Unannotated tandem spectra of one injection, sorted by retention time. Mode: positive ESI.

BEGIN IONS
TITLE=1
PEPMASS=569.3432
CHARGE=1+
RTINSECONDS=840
561.0963 12
560.4297 49
552.4000 4
551.2643 7
537.2932 3
533.2985 5
518.6786 3
513.3515 14
511.3291 100
510.4300 21
509.8109 11
497.2224 10
481.3793 5
409.2886 2
381.2728 3
343.4230 2
END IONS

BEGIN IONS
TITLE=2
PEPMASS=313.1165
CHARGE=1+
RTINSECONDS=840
313.1168 10
295.1444 4
217.0980 11
215.1400 100
209.0931 5
207.1139 5
193.0984 3
187.1456 7
187.1091 13
181.0988 5
175.1094 4
172.1673 46
167.0837 2
159.0783 40
145.0991 5
142.1571 41
131.0838 6
131.0474 4
129.0681 4
117.0684 27
111.0428 3
107.0478 10
105.0323 9
91.0531 22
END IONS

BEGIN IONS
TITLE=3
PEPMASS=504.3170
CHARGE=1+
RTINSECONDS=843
504.3160 8
488.2917 27
432.2309 78
431.2351 5
403.3543 3
376.1703 100
375.1641 40
319.0960 4
208.1183 3
197.9895 3
182.0365 3
END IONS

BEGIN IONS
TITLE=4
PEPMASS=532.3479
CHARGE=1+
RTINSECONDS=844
532.3467 6
487.2900 30
431.2283 84
375.1669 100
319.1044 5
END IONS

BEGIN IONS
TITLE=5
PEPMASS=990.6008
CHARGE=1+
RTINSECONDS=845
973.8304 47
973.1641 47
970.3678 32
965.5114 60
959.9587 25
941.3844 39
932.8721 18
929.5693 24
927.1299 22
918.7078 20
905.8274 22
872.8113 100
826.6786 23
821.4553 8
810.7205 47
796.3850 18
745.7126 10
696.3816 47
616.6381 24
557.4886 29
533.3545 12
531.2588 36
509.3944 10
504.4712 15
END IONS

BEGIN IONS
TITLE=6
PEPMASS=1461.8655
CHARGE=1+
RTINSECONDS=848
1443.9187 91
1438.6649 68
1430.7073 69
1427.5696 100
1426.6014 25
1395.8431 34
1376.8372 86
1333.5084 80
1275.4927 14
1233.6702 32
1169.5750 32
1154.7438 17
1123.5739 51
1094.8120 23
975.7253 95
974.4672 36
952.7451 16
863.6362 52
693.3231 6
531.6934 19
END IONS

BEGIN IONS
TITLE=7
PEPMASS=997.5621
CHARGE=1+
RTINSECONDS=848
881.0540 2
831.1672 3
673.2891 3
511.2764 52
510.2744 100
509.2708 50
468.1936 3
420.4251 3
375.1487 5
330.1976 3
326.1514 3
144.9858 2
100.1126 2
96.0047 3
90.0724 2
END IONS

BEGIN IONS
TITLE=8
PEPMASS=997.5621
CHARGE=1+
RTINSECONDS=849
884.3827 2
511.2737 57
510.3369 100
509.3035 62
END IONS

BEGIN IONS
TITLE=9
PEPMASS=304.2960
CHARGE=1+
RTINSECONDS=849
304.2958 100
212.2343 43
91.0531 35
END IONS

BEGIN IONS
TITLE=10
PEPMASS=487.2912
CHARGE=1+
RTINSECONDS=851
431.2283 15
375.1670 100
319.1049 21
END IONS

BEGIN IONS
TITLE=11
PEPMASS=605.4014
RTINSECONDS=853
564.2190 9
563.2130 39
549.1653 19
545.2076 8
529.1774 7
509.2608 5
493.1062 8
376.1615 14
375.1489 7
267.2648 13
265.2487 26
247.2376 11
239.9541 4
165.1624 5
153.1245 6
149.1306 17
137.1309 13
135.1150 33
123.1154 33
121.0995 57
119.0170 6
118.0848 16
111.1154 28
109.0998 69
107.0840 12
97.1000 54
95.0844 100
93.0686 13
END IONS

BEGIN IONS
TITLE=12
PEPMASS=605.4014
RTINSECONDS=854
588.3822 7
587.2210 4
562.4467 30
561.0273 6
559.7008 4
551.7380 3
550.1666 7
549.2949 36
547.4251 8
546.3764 14
545.2683 22
531.7580 20
530.4577 14
529.3240 17
486.5121 6
419.4351 4
363.3902 6
341.2617 14
319.3697 8
267.2394 42
266.2609 11
265.3309 100
263.1471 4
179.1844 5
165.0439 7
155.1693 4
149.1238 4
135.1259 7
END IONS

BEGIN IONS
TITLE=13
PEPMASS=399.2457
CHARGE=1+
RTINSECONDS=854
299.1573 18
243.0961 4
199.0699 100
143.0084 27
129.0529 3
124.9982 8
111.0426 4
101.0948 17
101.0585 2
98.9829 15
END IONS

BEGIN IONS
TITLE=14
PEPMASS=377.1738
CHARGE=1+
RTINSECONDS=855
377.1731 76
321.1111 100
320.1085 31
319.1050 3
265.0487 31
264.0467 23
263.0432 7
END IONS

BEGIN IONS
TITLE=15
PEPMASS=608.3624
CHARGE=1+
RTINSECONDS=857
591.2321 9
568.2212 16
550.2150 54
462.4736 6
440.7516 6
431.2206 10
375.1496 14
318.9901 6
309.2760 19
273.9075 7
268.9888 7
245.0567 6
133.0837 18
122.8851 6
122.0796 100
121.0102 5
108.8751 7
104.0694 11
END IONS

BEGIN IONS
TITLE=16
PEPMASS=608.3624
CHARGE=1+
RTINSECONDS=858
593.3308 21
591.1910 74
590.3425 13
579.1667 7
564.2595 28
553.4097 53
552.2909 53
551.2506 81
550.4728 100
549.2624 50
519.7487 11
507.3984 17
421.6792 20
270.1533 32
268.3251 14
266.0963 30
137.0283 14
END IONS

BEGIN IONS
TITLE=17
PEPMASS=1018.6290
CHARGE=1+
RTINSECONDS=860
1018.6406 18
999.5825 4
985.7897 4
895.4838 2
733.2749 2
692.3018 4
532.3526 100
531.3518 83
509.2747 2
END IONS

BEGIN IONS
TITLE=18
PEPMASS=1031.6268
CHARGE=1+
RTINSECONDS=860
1013.4998 6
976.4271 33
975.4268 100
974.4167 7
920.3654 34
919.3653 80
864.3097 13
863.3013 50
858.4793 5
807.2276 9
563.2075 12
531.2559 11
529.1761 7
523.4476 6
521.1749 10
507.1512 12
503.1619 13
489.1382 7
447.0974 7
390.7428 5
375.1475 8
319.1433 5
313.8658 7
145.1805 5
140.1791 5
133.0832 6
94.0628 5
END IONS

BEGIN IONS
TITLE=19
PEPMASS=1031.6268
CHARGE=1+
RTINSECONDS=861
1023.5338 2
1014.6558 26
1013.6410 44
989.5050 6
976.4446 33
975.5032 100
974.4895 49
973.5375 2
970.4954 4
931.3784 2
920.4663 7
919.5062 11
918.4658 5
916.5306 4
857.5171 4
732.4320 2
688.4913 2
661.4232 4
629.2451 3
529.2418 2
528.1514 2
527.2281 8
END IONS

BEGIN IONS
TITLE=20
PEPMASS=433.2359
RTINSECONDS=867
377.1687 100
376.1605 37
375.2440 3
322.8521 16
320.8852 17
END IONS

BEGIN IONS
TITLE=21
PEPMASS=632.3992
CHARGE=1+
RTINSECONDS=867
614.1819 7
572.1826 9
561.2175 14
547.2281 18
543.2101 5
508.2619 7
445.2621 5
355.0039 4
354.2879 4
343.8075 5
311.1313 4
289.2060 5
209.9583 4
146.1153 53
133.0837 8
128.1051 100
121.0993 7
109.0997 8
95.0840 5
END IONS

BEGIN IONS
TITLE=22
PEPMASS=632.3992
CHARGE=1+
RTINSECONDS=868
623.5330 6
616.0872 6
615.4717 17
614.5015 100
597.4371 8
586.2955 4
574.3771 6
573.2297 10
572.2349 38
569.2233 6
560.2307 15
558.2898 4
552.4003 5
550.2543 6
547.2461 26
543.3661 8
531.6581 3
502.7032 4
497.3651 4
488.7248 3
487.2794 3
469.4378 3
455.1611 5
402.0320 3
368.2921 4
341.3891 4
294.2265 5
146.1469 27
END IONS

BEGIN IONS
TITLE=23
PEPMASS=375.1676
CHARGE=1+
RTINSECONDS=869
375.1667 57
319.1047 100
263.0430 46
END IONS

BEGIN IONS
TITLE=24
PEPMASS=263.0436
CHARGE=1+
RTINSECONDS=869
245.1875 100
234.2130 13
217.0653 15
205.2135 4
203.0331 11
179.0753 7
175.0518 4
165.1338 4
135.0612 6
133.0269 4
END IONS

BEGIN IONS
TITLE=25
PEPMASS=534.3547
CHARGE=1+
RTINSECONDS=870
534.3532 9
489.2965 47
488.2934 6
433.2344 100
432.2312 42
431.2270 6
377.1727 98
376.1701 75
375.1632 16
321.1093 2
320.1084 4
194.9995 4
END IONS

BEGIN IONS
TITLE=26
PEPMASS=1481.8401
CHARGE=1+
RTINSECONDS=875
1464.1013 6
1459.6162 3
1443.2396 3
1426.7999 3
1424.4163 5
1394.9731 3
1343.8884 6
1315.1461 3
1275.3762 5
1030.5256 9
995.5841 100
939.6229 5
908.4039 11
877.2837 7
645.3090 3
END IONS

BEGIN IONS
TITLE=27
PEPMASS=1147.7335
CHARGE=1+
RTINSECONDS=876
1147.7313 100
1130.4775 13
1116.5021 28
1115.6702 17
1055.5566 6
919.5911 19
872.0530 5
617.3245 24
575.7223 10
544.1133 12
388.3344 9
382.3794 8
END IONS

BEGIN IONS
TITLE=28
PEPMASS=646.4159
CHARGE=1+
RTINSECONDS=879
646.4224 100
628.4847 46
601.4751 8
587.1069 29
584.3159 8
572.3189 39
549.2405 15
548.3019 10
544.9049 20
539.3840 6
534.3925 15
532.2911 6
531.2507 9
527.9299 11
525.3718 12
520.5251 3
487.1301 5
476.5383 3
443.7617 16
403.4693 4
289.0775 4
252.9297 12
END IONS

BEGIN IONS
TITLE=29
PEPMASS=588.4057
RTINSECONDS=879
102.1263 4
102.1172 3
102.0899 89
102.0656 2
101.1141 35
100.1108 100
END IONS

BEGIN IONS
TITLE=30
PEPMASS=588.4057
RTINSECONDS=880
580.0734 13
571.5060 100
570.3025 40
569.5770 14
553.2889 18
548.1353 7
547.2316 42
533.2631 9
532.1183 10
531.3007 9
530.5635 30
529.2527 20
528.5872 11
527.2215 21
525.3012 26
524.5533 8
489.2573 21
488.4129 7
487.3069 19
486.3752 6
471.5046 6
457.3410 14
414.2183 6
347.2676 7
309.2579 7
209.0490 8
191.2384 6
175.0425 6
END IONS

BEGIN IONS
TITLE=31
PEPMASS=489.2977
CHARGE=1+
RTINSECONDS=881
433.2339 19
432.2318 5
377.1729 100
376.1703 63
375.1683 11
321.1111 14
320.1081 14
319.1040 4
END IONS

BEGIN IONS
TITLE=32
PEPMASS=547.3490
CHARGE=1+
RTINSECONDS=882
538.4524 9
530.4130 4
529.2797 9
515.5004 5
489.3573 2
488.4293 12
487.2897 100
431.1738 5
END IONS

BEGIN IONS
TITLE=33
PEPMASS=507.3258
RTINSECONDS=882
490.2983 58
458.4879 6
434.2378 100
433.2346 51
431.2195 12
416.0304 6
409.7095 7
378.1764 74
377.1722 60
376.1672 28
375.1482 13
374.1621 7
369.2923 12
367.2618 5
326.1369 6
321.3286 5
295.2396 7
184.0715 12
175.8446 5
END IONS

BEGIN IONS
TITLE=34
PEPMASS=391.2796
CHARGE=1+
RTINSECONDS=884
373.3891 21
356.3319 3
347.2978 3
331.4006 5
329.0184 3
285.2869 4
279.1716 70
261.1051 24
255.1439 3
245.0165 4
205.0978 3
195.1321 8
167.0071 22
151.1048 3
149.0111 100
113.1120 26
END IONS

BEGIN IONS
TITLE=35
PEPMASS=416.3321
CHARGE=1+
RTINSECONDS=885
416.3347 100
414.4654 1
407.8328 4
401.1499 1
399.3230 7
398.2823 4
372.8242 1
371.3241 1
358.4033 3
357.2725 34
353.1215 1
340.2605 1
339.2124 20
313.2336 1
296.0985 2
283.2124 1
269.1573 3
255.1197 2
241.1989 2
238.1912 2
237.2175 4
223.1152 1
219.1471 6
163.1567 2
144.9564 11
144.1375 1
137.0965 1
103.1354 1
END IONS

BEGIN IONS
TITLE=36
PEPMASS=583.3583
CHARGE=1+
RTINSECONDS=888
573.8102 2
571.7012 4
566.3630 26
565.2076 24
563.1980 3
553.4910 3
549.2420 6
546.0162 3
539.6526 4
527.0453 5
525.2527 100
523.0305 2
511.2715 2
507.5170 2
491.4393 3
473.2641 11
469.2159 2
454.3896 3
451.0190 3
449.1491 5
437.4042 6
431.2626 3
409.2825 2
392.9962 4
372.0696 6
341.3184 4
297.1105 2
262.2571 3
END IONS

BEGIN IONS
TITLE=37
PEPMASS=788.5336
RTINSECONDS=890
771.8268 13
770.7163 8
761.1505 5
754.3890 4
752.3524 6
746.3601 5
745.6366 7
728.4354 8
726.4446 6
703.1696 4
690.5541 4
686.2025 4
667.3386 3
604.9812 6
603.6586 100
601.3846 4
582.2314 5
531.5614 3
526.4061 8
524.5786 3
505.3621 4
504.3889 7
452.2216 4
428.1031 4
420.8508 4
397.3198 4
352.2849 3
183.9771 4
END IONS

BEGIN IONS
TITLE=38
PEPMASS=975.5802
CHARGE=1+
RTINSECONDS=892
579.0793 3
531.2516 8
488.2935 4
487.2884 6
433.2347 17
432.2307 44
431.2289 29
377.1726 28
376.1700 100
375.1664 97
320.1074 9
319.1053 13
237.2499 3
170.1077 2
164.9311 2
149.9621 2
END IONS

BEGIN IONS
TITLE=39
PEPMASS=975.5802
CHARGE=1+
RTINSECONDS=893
957.5428 8
915.8424 2
489.4035 40
488.3656 100
487.3375 58
433.3148 16
432.2805 47
431.1879 30
377.2580 13
376.1759 49
375.1338 53
320.2051 8
319.1802 7
264.1623 5
END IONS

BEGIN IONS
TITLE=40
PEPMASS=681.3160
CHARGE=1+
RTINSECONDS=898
672.3585 6
664.4540 4
663.3371 22
646.5930 2
641.6870 3
621.0632 5
599.3628 3
541.3207 2
496.2085 2
355.2061 2
194.9830 100
END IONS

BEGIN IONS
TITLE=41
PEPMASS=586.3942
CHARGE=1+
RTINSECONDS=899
577.8984 6
575.4970 2
570.5978 4
569.4807 100
568.5920 11
554.7740 2
550.3106 3
545.2922 3
543.0114 3
527.0911 8
526.1832 13
525.0482 4
523.4003 5
501.2322 7
497.2427 2
487.3431 11
415.2833 4
390.1294 2
372.4143 2
353.1811 3
342.2091 3
243.1742 3
221.1476 2
END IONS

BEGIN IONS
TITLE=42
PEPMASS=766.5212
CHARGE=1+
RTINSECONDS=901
668.4653 5
335.2527 2
317.2430 2
291.2275 72
289.2481 3
273.2173 7
247.2020 50
245.1856 2
211.1298 3
209.1143 4
193.1196 4
191.1035 4
184.0698 3
177.1095 22
175.0937 5
165.0886 14
163.1093 5
149.0937 5
147.0783 16
135.0784 3
133.0840 100
131.0683 10
121.0630 15
117.0894 3
END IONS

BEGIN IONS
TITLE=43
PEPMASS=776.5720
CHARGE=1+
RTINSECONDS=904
771.2809 4
767.9841 14
759.5372 31
758.5415 15
752.0372 3
748.7146 5
733.6083 5
732.5112 6
716.5427 4
713.6030 6
702.5454 3
691.8429 13
690.9092 5
677.0613 3
660.1671 7
650.1113 4
648.6959 6
635.6652 4
608.1793 3
593.4778 4
591.6205 100
589.9653 4
574.4656 3
547.6720 3
516.6180 3
407.7391 3
379.3643 3
184.0217 3
END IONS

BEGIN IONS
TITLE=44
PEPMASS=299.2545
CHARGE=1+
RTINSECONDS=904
282.1401 25
281.1852 13
281.1325 11
271.0748 16
253.1908 23
243.0143 25
241.0656 7
221.1198 42
221.0927 22
220.1178 27
207.1047 47
206.1015 42
205.0990 6
199.0696 13
195.1046 32
194.1013 42
193.0981 12
183.1055 15
182.1019 29
168.0859 11
130.0711 13
129.0679 6
111.0427 10
105.0683 8
105.0321 91
93.0599 19
92.0564 100
91.0530 98
END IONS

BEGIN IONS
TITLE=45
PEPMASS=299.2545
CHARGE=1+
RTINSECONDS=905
282.2926 11
281.3135 25
263.2100 2
257.1510 3
255.0293 3
253.2770 11
243.0863 6
239.2010 3
233.7538 4
221.1039 100
220.0782 56
207.1072 9
206.1031 10
199.1424 22
195.1663 10
194.1659 10
182.0846 9
181.1668 6
168.2188 6
155.0947 3
142.0344 2
141.0514 4
105.0371 6
91.0869 4
END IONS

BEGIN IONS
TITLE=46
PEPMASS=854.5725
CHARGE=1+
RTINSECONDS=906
767.4463 8
669.4630 4
335.2545 2
291.2278 64
289.2497 3
289.2131 2
273.2181 6
247.2021 56
235.1306 2
221.1355 2
211.1307 2
209.1135 6
207.9955 5
193.1191 4
191.1040 5
184.0706 5
177.1097 21
175.0940 8
167.1045 2
165.0886 16
163.1093 5
149.0942 10
147.0783 14
135.0785 4
133.0841 100
131.0685 15
121.0633 15
117.0894 5
END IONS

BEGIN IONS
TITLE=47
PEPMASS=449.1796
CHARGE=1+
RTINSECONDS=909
449.1792 5
417.1534 15
387.1439 4
371.1934 4
361.0916 13
353.1827 8
331.0817 4
323.1726 4
243.0149 78
228.9996 2
215.0801 6
213.0045 17
211.0488 5
210.9889 5
197.0546 6
179.0443 13
165.0289 27
159.0185 5
149.0341 12
147.1152 2
147.0186 47
135.0188 2
117.0085 100
98.9831 2
97.0037 9
END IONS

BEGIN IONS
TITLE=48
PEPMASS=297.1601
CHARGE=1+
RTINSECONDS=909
297.1597 10
219.1135 40
205.0981 55
193.0983 43
181.0985 27
167.0832 12
141.0679 4
129.0681 15
117.0683 4
105.0685 3
91.0531 100
END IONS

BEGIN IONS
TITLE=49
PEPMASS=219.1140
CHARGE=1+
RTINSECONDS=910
205.1695 4
191.2438 9
178.0644 18
163.1837 11
159.0818 4
141.8131 6
140.9832 82
91.0395 100
END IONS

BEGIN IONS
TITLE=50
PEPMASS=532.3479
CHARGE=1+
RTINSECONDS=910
487.2892 3
431.2280 25
375.1667 100
319.1047 13
END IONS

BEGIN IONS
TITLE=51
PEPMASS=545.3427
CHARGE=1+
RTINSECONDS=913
535.5126 22
528.4175 50
527.2760 100
513.2640 16
510.4174 23
509.7634 19
501.4965 18
487.1729 10
486.2966 15
475.3695 18
469.4034 11
442.2573 11
422.2896 12
417.4161 10
416.3219 13
411.3431 16
407.3371 13
385.1938 9
382.1377 10
380.4232 24
379.2078 12
372.2473 13
364.2252 11
329.2510 12
327.2020 18
323.1880 17
215.1623 19
184.0249 9
END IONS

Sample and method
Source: Homo sapiens
Instrument: LTQ Orbitrap Velos
Study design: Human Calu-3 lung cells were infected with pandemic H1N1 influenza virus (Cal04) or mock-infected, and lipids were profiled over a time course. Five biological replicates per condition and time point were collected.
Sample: time: 0 h; treatment: pandemic H1N1 influenza virus (Cal04); extract: MPLEx chloroform/methanol, organic phase (lipids); strain: Calu-3; method: lipidomics LC-MS/MS, positive mode, C18 column, LTQ Orbitrap Velos; material: cultured lung cells, lipid extract
Data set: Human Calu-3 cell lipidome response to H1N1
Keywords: omics, lipidomics, H7N9
